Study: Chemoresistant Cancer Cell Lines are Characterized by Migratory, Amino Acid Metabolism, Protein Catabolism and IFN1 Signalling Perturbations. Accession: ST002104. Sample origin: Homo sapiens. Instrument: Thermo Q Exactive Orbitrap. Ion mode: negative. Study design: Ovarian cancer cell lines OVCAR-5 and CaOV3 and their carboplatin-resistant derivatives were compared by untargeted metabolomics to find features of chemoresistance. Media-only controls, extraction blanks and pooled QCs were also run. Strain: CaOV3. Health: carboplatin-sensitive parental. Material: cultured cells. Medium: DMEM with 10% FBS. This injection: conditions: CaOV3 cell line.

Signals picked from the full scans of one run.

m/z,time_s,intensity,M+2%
114.901,492,6.3e6,-
103.040,502,9.0e6,-
111.020,503,1.6e7,-
179.035,503,1.2e7,-
185.868,503,7.5e6,-
294.764,509,4.5e7,63
292.767,509,2.8e7,-
298.760,509,7.9e6,-
205.832,510,6.5e7,-
207.830,511,2.6e7,-
87.009,511,6.3e6,-
220.100,514,8.0e6,5
187.866,514,7.2e6,-
437.213,515,2.4e7,5
87.009,515,1.6e7,-
218.103,517,1.7e8,-
281.099,517,5.5e6,-
87.009,520,3.2e7,-
570.211,523,8.4e6,14
87.009,523,4.5e7,-
87.009,526,4.5e7,-
703.210,527,1.7e7,17
307.112,529,2.0e8,4
228.126,529,9.6e7,-
229.133,529,1.9e7,-
351.101,530,6.7e7,-
130.051,544,6.6e6,-
678.232,544,5.3e6,15
326.124,545,6.6e7,3
190.072,558,8.1e6,-
112.051,559,1.6e7,2
89.024,559,5.5e6,-
166.018,564,1.7e7,5
203.834,568,5.3e7,-
292.140,568,4.9e7,2
371.218,568,7.2e6,-
181.050,571,2.8e7,1
536.208,576,9.1e6,7
111.020,578,1.6e7,-
306.057,578,7.7e6,-
409.144,578,6.0e6,-
243.062,579,1.1e7,-
408.140,581,2.7e7,-
164.071,582,4.5e8,1
258.991,582,2.0e7,45
147.045,582,7.6e6,-
160.061,583,7.6e6,-
261.970,583,6.5e6,74
372.104,584,2.3e7,-
114.901,598,6.9e6,-
89.015,598,5.3e6,-
90.028,600,2.4e7,-
89.019,604,6.7e6,-
232.763,604,6.4e6,-
331.908,610,6.1e6,26
89.019,611,9.0e6,-
128.019,611,5.5e6,-
189.057,612,1.9e7,-
188.061,612,5.5e6,-
329.910,613,7.4e6,-
89.015,616,9.5e6,-
225.006,617,9.6e6,-
130.087,619,4.3e8,-
89.035,620,7.4e6,-
217.083,623,1.4e7,-
89.018,623,1.2e7,-
89.032,623,6.9e6,-
177.957,623,6.4e6,-
90.027,625,5.6e7,-
277.853,626,7.1e6,-
89.024,627,1.5e9,1
179.056,627,1.0e8,2
310.096,627,1.5e7,-
275.855,627,6.0e6,-
187.042,628,1.6e8,2
186.045,629,4.0e7,-
89.016,629,9.0e6,-
89.034,629,8.7e6,-
221.012,629,7.4e6,-
89.029,629,8.4e6,-
128.015,630,8.7e6,-
218.067,632,4.6e7,-
128.043,632,2.4e7,-
128.035,634,3.8e9,1
257.077,635,3.0e8,2
316.864,635,1.7e7,43
407.795,635,5.8e6,-
128.048,636,1.6e7,-
314.866,636,1.4e7,-
279.059,636,1.3e7,-
129.032,636,1.1e7,-
405.796,638,6.4e6,-
187.072,638,5.6e6,-
407.166,639,7.4e6,-
125.899,639,6.7e6,-
278.124,642,1.4e7,-
221.800,646,3.0e7,-
225.795,646,2.5e7,-
227.793,646,6.6e6,-
245.114,646,6.1e6,-
223.798,647,4.5e7,-
320.997,647,8.7e6,-
128.056,647,5.6e6,-
130.087,648,4.9e8,-
320.043,648,6.8e6,-
318.999,649,1.7e7,-
128.051,649,1.4e7,-
128.022,649,1.3e7,-
128.019,651,1.3e7,-
225.933,652,2.4e7,-
227.931,653,1.8e7,-
146.046,659,8.9e7,-
383.697,662,7.4e6,-
144.030,664,1.0e7,-
278.124,668,2.4e7,2
90.028,668,7.5e6,-
148.043,670,1.3e8,4
189.040,677,1.5e7,-
176.002,679,9.0e6,-
203.082,681,1.2e8,1
407.172,681,6.9e6,-
385.695,683,6.6e6,-
292.767,686,1.6e7,-
294.764,686,2.6e7,-
296.762,686,1.7e7,-
151.026,697,7.3e6,-
101.060,698,2.4e7,-
121.050,701,9.1e6,-
145.038,707,2.6e7,-
145.028,707,1.2e7,-
145.041,708,2.2e7,-
145.035,708,1.6e7,-
422.812,709,7.2e6,-
127.040,709,5.4e6,-
145.073,710,1.9e7,-
242.949,710,7.3e6,-
244.946,710,5.9e6,-
101.060,711,4.1e7,-
331.881,711,1.3e7,-
243.062,711,5.3e6,-
145.050,712,4.1e9,1
145.060,714,3.2e7,-
333.879,714,1.6e7,-
335.877,714,6.6e6,-
145.025,715,1.2e7,-
514.324,715,1.1e7,-
145.069,716,2.3e7,-
145.028,716,2.1e7,-
145.066,716,1.8e7,-
145.031,717,2.6e7,-
296.073,723,6.9e6,-
145.032,723,6.3e6,-
223.798,724,4.0e7,-
221.800,724,2.5e7,-
233.078,727,1.2e7,-
116.071,728,3.3e8,-
136.863,731,1.4e7,-
114.901,731,8.8e6,-
134.865,732,4.0e7,-
132.868,732,3.6e7,-
225.795,732,2.2e7,-
227.793,733,5.4e6,-
116.899,734,6.1e6,-
180.033,736,6.7e6,-
232.763,737,1.0e7,-
234.761,737,7.5e6,-
230.766,737,5.6e6,-
89.024,741,8.0e7,-
89.024,745,7.8e7,-
114.056,746,4.5e7,-
314.728,746,9.0e6,-
214.832,746,7.9e6,-
212.834,747,7.2e6,-
310.733,747,5.8e6,-
207.830,751,1.7e7,-
312.731,751,1.1e7,-
383.697,755,5.9e6,-
135.030,761,3.7e7,-
572.079,766,7.4e6,-
361.140,767,5.7e6,-
180.066,768,3.0e8,1
383.122,769,2.2e7,4
342.119,771,1.5e7,-
202.048,772,2.6e7,-
145.074,772,1.3e7,-
145.031,773,2.5e7,-
145.071,774,2.4e7,-
145.035,774,1.6e7,-
348.106,774,1.0e7,-
331.881,774,9.5e6,-
333.879,775,1.2e7,45
145.050,776,4.3e9,1
101.060,776,4.7e7,-
242.948,776,6.1e6,-
127.040,776,5.3e6,-
167.032,777,1.9e7,-
313.090,777,8.1e6,-
229.033,777,5.4e6,-
145.074,781,1.2e7,-
242.041,783,5.7e6,-
100.985,784,1.0e7,-
89.024,785,6.1e7,-
132.868,793,1.9e7,-
134.865,794,2.2e7,-
100.985,794,1.7e7,-
245.043,795,9.9e6,2
136.863,800,7.8e6,-
100.985,802,1.9e7,-
89.024,805,5.5e7,-
89.024,809,5.3e7,-
367.105,813,1.1e7,-
164.038,813,9.5e6,-
135.030,814,1.5e8,-
315.093,814,2.6e7,3
153.017,814,1.3e7,-
179.056,816,2.4e7,-
136.033,816,6.7e6,-
280.103,820,6.3e7,2
89.024,820,4.8e7,-
250.093,820,1.3e7,-
302.085,820,1.2e7,-
89.024,824,5.0e7,-
100.985,825,2.8e7,-
330.080,829,1.5e7,-
318.095,830,6.4e7,-
308.098,830,5.3e7,2
662.101,830,1.4e7,-
684.082,830,6.0e6,-
256.095,831,6.3e6,-
192.988,832,1.1e7,-
424.059,832,8.7e6,-
446.041,832,7.1e6,4
100.985,833,3.0e7,-
171.006,833,1.9e7,-
402.077,833,9.4e6,4
340.077,833,9.1e6,-
319.099,833,7.4e6,-
243.046,837,5.7e6,-
181.071,838,6.1e7,1
203.053,838,8.2e6,-
100.985,844,3.8e7,-
165.040,845,8.9e6,-
89.024,847,3.4e7,-
307.114,849,7.5e7,2
184.968,849,2.6e7,-
329.096,849,2.5e7,-
351.078,849,1.1e7,4
457.042,850,8.9e6,-
367.105,851,2.0e7,3
367.881,851,8.3e6,-
140.978,852,7.9e6,-
356.903,853,6.2e6,-
347.885,854,1.2e7,-
378.885,854,6.5e6,-
144.975,854,2.7e7,-
440.859,854,1.1e7,-
484.849,854,8.0e6,-
612.795,854,7.9e6,-
228.931,855,8.0e7,-
188.939,855,7.0e7,-
294.903,855,5.1e7,2
400.867,855,4.0e7,-
100.985,855,4.0e7,-
334.896,855,3.7e7,-
122.967,855,3.0e7,-
166.957,855,2.6e7,-
223.798,855,2.6e7,-
221.800,855,1.8e7,-
225.796,855,1.5e7,-
312.914,855,1.4e7,-
268.924,855,7.1e6,-
312.731,855,6.8e6,-
162.960,856,4.7e7,-
206.950,856,2.2e7,-
506.831,856,1.2e7,5
272.921,857,1.1e7,-
125.900,858,1.6e7,-
282.065,858,9.8e6,-
123.902,859,2.5e7,-
134.865,861,1.0e8,-
132.868,861,8.5e7,-
136.863,861,3.5e7,-
192.036,861,6.7e6,6
152.044,862,8.2e6,-
258.008,863,8.0e6,-
130.062,864,1.1e7,-
101.024,865,8.5e6,-
188.056,868,2.0e7,-
101.024,868,1.1e7,-
89.024,869,3.9e7,-
141.017,869,2.4e7,-
201.038,869,1.4e7,-
113.024,869,1.4e7,-
153.017,869,1.0e7,-
381.101,869,8.7e6,-
143.035,869,7.6e6,-
112.985,869,7.3e6,-
179.056,870,6.8e7,-
359.119,870,2.4e7,4
119.035,870,1.3e7,-
245.028,871,5.7e6,-
161.045,873,2.2e7,-
237.014,873,6.5e6,34
116.972,874,8.2e6,-
154.062,874,1.3e7,-
286.890,875,6.0e6,-
180.926,878,1.9e7,-
182.923,878,6.4e6,-
92.928,879,1.8e7,-
246.898,879,1.1e7,-
266.088,880,6.0e6,-
94.925,881,1.5e7,-
140.933,881,6.3e6,-
298.114,883,2.4e7,3
236.077,883,8.3e6,-
118.051,884,6.4e7,-
176.009,885,1.0e7,33
88.040,885,8.8e6,-
238.885,885,8.3e6,-
92.928,885,2.9e7,-
92.928,889,3.5e7,-
168.836,891,1.7e7,-
386.016,891,1.6e7,-
445.972,891,6.8e6,21
306.076,892,1.2e8,4
328.058,892,2.9e7,5
170.833,892,2.5e7,-
364.035,892,8.8e6,37
388.013,892,6.5e6,-
92.928,893,4.3e7,-
174.828,893,9.1e6,-
218.033,894,1.6e7,-
443.975,894,9.5e6,-
152.534,894,6.3e6,-
172.830,894,1.9e7,-
92.928,897,4.9e7,-
272.991,901,5.6e6,-
215.032,902,5.7e8,33
92.928,902,5.3e7,-
468.128,903,7.6e6,6
174.040,904,3.1e8,1
237.126,904,5.4e6,32
94.925,905,3.9e7,-
130.051,905,6.9e6,-
318.937,907,9.8e6,93
167.043,907,9.2e6,-
325.125,907,7.0e6,-
376.895,907,5.7e6,-
145.062,908,1.5e8,1
92.928,908,5.4e7,-
203.020,908,3.5e7,31
260.979,908,1.7e7,65
181.038,908,9.4e6,-
378.893,908,7.4e6,-
225.002,908,6.1e6,-
131.035,910,2.4e7,-
146.046,914,1.5e8,1
204.004,914,2.9e7,36
198.892,914,1.6e7,-
192.876,914,1.5e7,-
225.986,914,1.5e7,33
168.027,914,1.5e7,-
248.837,914,1.5e7,-
258.848,914,1.1e7,-
256.851,914,1.1e7,-
200.889,914,1.0e7,-
334.843,914,6.9e6,-
286.060,914,6.0e6,-
92.928,915,6.9e7,-
250.834,915,1.9e7,-
283.945,915,9.6e6,67
252.832,915,9.6e6,-
96.922,915,8.9e6,-
341.903,915,7.4e6,-
343.900,915,6.7e6,-
94.925,916,6.0e7,-
132.920,916,1.7e7,-
190.879,916,1.6e7,-
134.917,916,1.1e7,-
96.922,919,1.3e7,-
94.925,921,7.6e7,-
92.928,922,1.0e8,-
152.883,923,5.3e7,-
270.797,923,2.9e7,-
328.756,924,1.4e7,-
386.714,924,9.5e6,-
324.762,924,9.2e6,-
150.886,925,5.1e7,-
268.800,925,4.8e7,-
326.759,925,1.8e7,-
96.922,925,1.4e7,-
272.795,925,1.1e7,-
384.717,925,9.7e6,-
442.676,925,7.0e6,-
330.753,925,6.4e6,-
446.670,925,5.6e6,-
154.880,926,1.7e7,-
502.632,926,8.7e6,77
444.673,926,8.2e6,-
500.634,926,6.8e6,-
